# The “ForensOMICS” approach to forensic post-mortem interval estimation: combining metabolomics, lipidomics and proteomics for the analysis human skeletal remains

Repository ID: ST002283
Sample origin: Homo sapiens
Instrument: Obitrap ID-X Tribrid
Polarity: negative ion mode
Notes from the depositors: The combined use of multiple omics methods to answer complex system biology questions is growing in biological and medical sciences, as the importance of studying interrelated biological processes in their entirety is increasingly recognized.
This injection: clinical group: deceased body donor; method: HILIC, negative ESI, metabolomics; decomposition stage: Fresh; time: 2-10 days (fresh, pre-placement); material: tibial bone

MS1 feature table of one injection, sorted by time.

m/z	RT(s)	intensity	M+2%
795.163	254	5.5e4	49
821.184	254	8.3e4	45
369.084	254	3.3e4	-
820.183	255	9.5e4	-
495.367	255	6.6e4	-
641.461	256	3.2e4	-
778.511	256	3.1e4	-
731.329	256	3.1e4	-
619.307	257	4.7e4	-
717.516	260	8.3e4	-
667.477	264	7.3e4	-
727.387	265	3.4e4	-
477.357	265	2.9e4	-
524.358	267	4.0e4	-
497.339	268	4.0e4	29
462.369	268	3.6e4	-
651.481	269	4.7e4	-
605.334	270	3.9e4	-
556.879	270	3.0e4	-
693.492	273	1.3e5	-
695.507	275	8.5e4	-
1153.716	275	7.3e4	-
724.809	276	3.9e4	-
730.826	276	3.6e4	-
683.463	276	2.9e4	-
593.403	277	1.5e5	12
497.298	278	3.1e4	-
583.375	279	3.4e4	-
459.325	279	4.5e4	-
544.341	279	4.4e4	-
710.482	279	3.1e4	-
495.302	280	8.4e4	-
573.318	280	7.5e4	-
677.497	281	8.1e4	-
771.515	281	4.3e4	-
461.340	283	5.9e4	-
779.553	284	4.6e4	-
705.516	285	7.1e4	-
636.458	285	4.2e4	-
711.387	286	3.8e4	-
763.560	287	1.1e5	20
597.410	287	1.3e5	-
614.399	287	8.8e4	-
461.304	287	6.3e4	-
1119.709	287	5.3e4	-
587.381	287	4.2e4	-
792.796	287	2.8e4	-
1165.716	288	3.4e4	-
553.329	289	2.9e4	-
662.839	290	4.8e4	-
871.651	291	4.5e4	-
497.338	293	3.8e4	-
432.359	294	3.4e4	-
524.357	295	4.3e4	-
459.325	296	2.9e4	-
495.302	296	5.0e4	33
522.321	296	3.2e4	-
637.430	297	3.5e4	-
735.527	298	4.0e4	-
561.301	299	3.0e4	-
561.486	300	4.8e4	-
761.542	305	6.4e4	-
523.362	305	4.1e4	-
624.866	306	3.0e4	-
361.124	306	4.9e4	-
469.911	306	3.3e4	-
458.420	306	2.9e4	-
684.337	307	5.0e4	-
575.466	307	3.4e4	-
894.202	311	1.2e5	70
889.661	311	3.4e4	-
867.183	312	6.6e4	-
868.184	312	6.2e4	-
869.181	312	6.2e4	33
878.582	316	2.9e4	-
522.321	317	5.5e4	-
659.508	318	4.0e4	-
498.302	319	3.0e4	-
855.506	319	1.4e5	14
733.500	319	5.4e4	-
709.503	319	4.2e4	47
849.489	319	3.4e4	-
771.496	320	3.1e4	-
923.493	320	8.6e4	-
991.480	320	5.6e4	-
1179.732	321	1.3e5	-
669.492	321	1.1e5	-
839.483	321	3.4e4	-
1180.735	323	8.8e4	-
670.492	323	5.1e4	-
1189.751	326	1.2e5	75
412.121	326	8.0e4	-
365.341	326	4.1e4	-
712.498	326	9.4e4	-
686.482	326	5.4e4	-
797.511	327	3.7e4	-
1017.496	327	4.2e4	-
735.519	327	3.7e4	-
881.521	328	1.3e5	13
685.521	328	4.4e4	-
